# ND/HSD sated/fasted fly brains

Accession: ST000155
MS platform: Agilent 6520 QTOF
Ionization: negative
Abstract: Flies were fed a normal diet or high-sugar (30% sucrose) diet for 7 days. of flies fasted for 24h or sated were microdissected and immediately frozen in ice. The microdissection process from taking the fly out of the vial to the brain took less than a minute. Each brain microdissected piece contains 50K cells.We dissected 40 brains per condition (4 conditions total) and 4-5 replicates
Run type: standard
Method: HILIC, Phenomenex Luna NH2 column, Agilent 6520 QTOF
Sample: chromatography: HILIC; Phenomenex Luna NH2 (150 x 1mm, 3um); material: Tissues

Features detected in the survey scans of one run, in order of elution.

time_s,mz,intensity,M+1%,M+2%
2019,638.778,6.2e2,-,-
2020,1002.919,1.4e3,-,-
2020,500.833,6.2e2,-,-
2021,579.813,5.7e2,-,-
2021,150.933,5.6e2,-,-
2022,458.829,1.1e3,-,-
2022,98.952,5.9e2,-,-
2024,143.106,9.1e2,-,-
2024,533.812,7.3e2,-,-
2025,156.947,1.0e3,-,-
2025,214.914,8.0e2,-,-
2027,138.939,6.9e2,-,-
2027,1042.049,5.9e2,-,-
2028,312.903,1.4e3,-,-
2028,171.140,9.5e2,-,-
2028,233.046,8.2e2,-,-
2029,352.856,1.4e3,-,-
2029,259.919,7.6e2,-,-
2029,253.021,6.7e2,-,-
2029,293.894,5.8e2,-,-
2030,177.042,1.1e3,-,-
2030,318.886,8.6e2,-,-
2031,274.881,1.0e3,-,-
2031,141.016,6.3e2,-,-
2033,354.857,6.5e2,-,-
2033,114.926,6.0e2,-,-
2035,98.951,7.6e2,-,-
2035,318.891,6.3e2,-,-
2035,399.862,5.8e2,-,-
2037,293.890,7.4e2,-,-
2037,430.837,6.2e2,-,-
2038,233.045,8.8e2,-,-
2038,500.840,7.7e2,-,-
2038,209.066,6.5e2,-,-
2039,235.179,8.2e2,-,-
2039,594.773,7.7e2,-,-
2039,212.914,6.7e2,-,-
2040,519.849,6.2e2,-,-
2042,150.936,6.8e2,-,-
2044,209.934,5.8e2,-,-
2045,352.859,1.2e3,-,-
2045,193.055,9.3e2,-,-
2047,247.047,1.0e3,-,-
2047,354.853,6.8e2,-,-
2048,578.814,1.3e3,-,-
2049,370.870,1.1e3,-,-
2050,177.040,8.9e2,-,-
2050,259.919,5.5e2,-,-
2051,257.925,1.0e3,-,-
2052,310.901,1.4e3,-,-
2052,199.172,5.5e2,-,-
2053,234.922,1.3e3,-,-
2053,455.834,7.6e2,-,-
2054,227.202,7.0e2,-,-
2054,205.162,6.0e2,-,-
2054,374.855,5.7e2,-,-
2055,233.044,8.3e2,-,-
2056,134.973,6.8e2,-,-
2056,259.922,6.3e2,-,-
2057,171.137,1.1e3,-,-
2057,370.867,9.9e2,-,-
2057,129.093,5.4e2,-,-
2058,293.889,8.1e2,-,-
2058,294.887,5.8e2,-,-
2059,257.926,7.2e2,-,-
2059,380.900,6.0e2,-,-
2060,121.030,7.4e2,-,-
2060,415.869,5.6e2,-,-
2061,196.906,6.3e2,-,-
2062,330.915,5.6e2,-,-
2063,984.003,1.1e3,-,-
2063,1042.039,6.8e2,-,-
2063,254.906,6.2e2,-,-
2065,457.831,8.0e2,-,-
2065,265.149,7.7e2,-,-
2066,199.170,5.7e2,-,-
2066,212.915,5.6e2,-,-
2067,440.872,9.6e2,-,-
2067,435.082,6.4e2,-,-
2068,259.918,6.0e2,-,-
2068,121.028,5.8e2,-,-
2068,413.821,5.7e2,-,-
2069,156.946,1.4e3,-,-
2069,171.139,9.8e2,-,-
2069,287.913,5.9e2,-,-
2070,370.867,9.4e2,-,-
2070,415.876,7.0e2,-,-
2070,430.834,5.9e2,-,-
2071,265.147,9.6e2,-,-
2071,177.036,6.0e2,-,-
2071,186.972,6.0e2,-,-
2072,114.926,9.2e2,-,-
2072,120.038,8.9e2,-,-
2072,983.989,5.8e2,-,-
2073,98.953,8.2e2,-,-
2073,364.889,7.3e2,-,-
2073,141.017,5.8e2,-,-
2076,283.264,1.2e3,-,-
2078,518.852,9.6e2,-,-
2078,318.884,7.9e2,-,-
